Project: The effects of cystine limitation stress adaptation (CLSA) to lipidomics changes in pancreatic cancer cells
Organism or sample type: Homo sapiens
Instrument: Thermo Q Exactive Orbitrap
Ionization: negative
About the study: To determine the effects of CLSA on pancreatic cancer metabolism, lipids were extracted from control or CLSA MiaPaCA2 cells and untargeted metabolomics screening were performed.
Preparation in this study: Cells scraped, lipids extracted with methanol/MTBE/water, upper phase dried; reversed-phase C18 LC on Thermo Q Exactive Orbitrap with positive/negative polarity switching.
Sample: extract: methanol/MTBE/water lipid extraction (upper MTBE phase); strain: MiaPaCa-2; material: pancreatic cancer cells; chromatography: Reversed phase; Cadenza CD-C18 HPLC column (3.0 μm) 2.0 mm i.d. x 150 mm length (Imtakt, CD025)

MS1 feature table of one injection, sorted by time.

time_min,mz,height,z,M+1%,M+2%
15.52,503.1752,1.1e5,-,-,-
15.52,253.1084,1.0e5,-,-,-
15.52,563.2728,1.0e5,-,-,-
15.52,429.1387,1.0e5,-,-,-
15.52,561.2185,1.0e5,-,-,-
15.52,259.9361,9.5e4,-,-,-
15.52,401.1073,9.4e4,-,-,-
15.52,576.4050,8.9e4,-,-,-
15.52,519.2082,8.9e4,-,-,-
15.52,565.2514,8.8e4,-,-,-
15.52,247.1189,8.7e4,-,-,-
15.52,563.2355,8.6e4,-,-,-
15.52,187.1347,8.5e4,-,-,-
15.52,445.1337,7.6e4,-,-,-
15.52,549.2180,7.4e4,-,-,-
15.52,405.2136,7.3e4,-,-,-
15.52,411.3852,6.6e4,-,-,-
15.52,577.2515,6.5e4,-,-,-
15.52,333.0184,6.2e4,-,-,-
15.52,471.1862,5.9e4,-,-,-
15.52,297.9594,5.7e4,-,-,-
15.56,520.3775,5.6e5,1,28,-
15.56,705.5231,4.4e5,-,-,-
15.56,294.9825,2.1e5,-,-,-
15.56,748.5184,1.7e5,-,-,-
15.56,452.9233,1.2e5,-,-,-
15.56,754.5087,1.0e5,-,-,-
15.56,213.0160,9.9e4,-,-,-
15.56,475.1817,9.5e4,-,-,-
15.56,444.9731,8.0e4,-,-,-
15.56,420.1516,7.9e4,-,-,-
15.56,352.1252,7.1e4,-,-,-
15.61,780.5237,2.6e5,1,38,-
15.61,483.4424,2.6e5,1,48,-
15.61,257.9393,2.2e5,-,-,-
15.61,782.5392,2.1e5,1,36,-
15.61,830.4996,2.1e5,-,-,-
15.61,220.9687,2.1e5,-,-,-
15.61,746.5011,2.0e5,-,-,-
15.61,497.4215,1.9e5,-,-,-
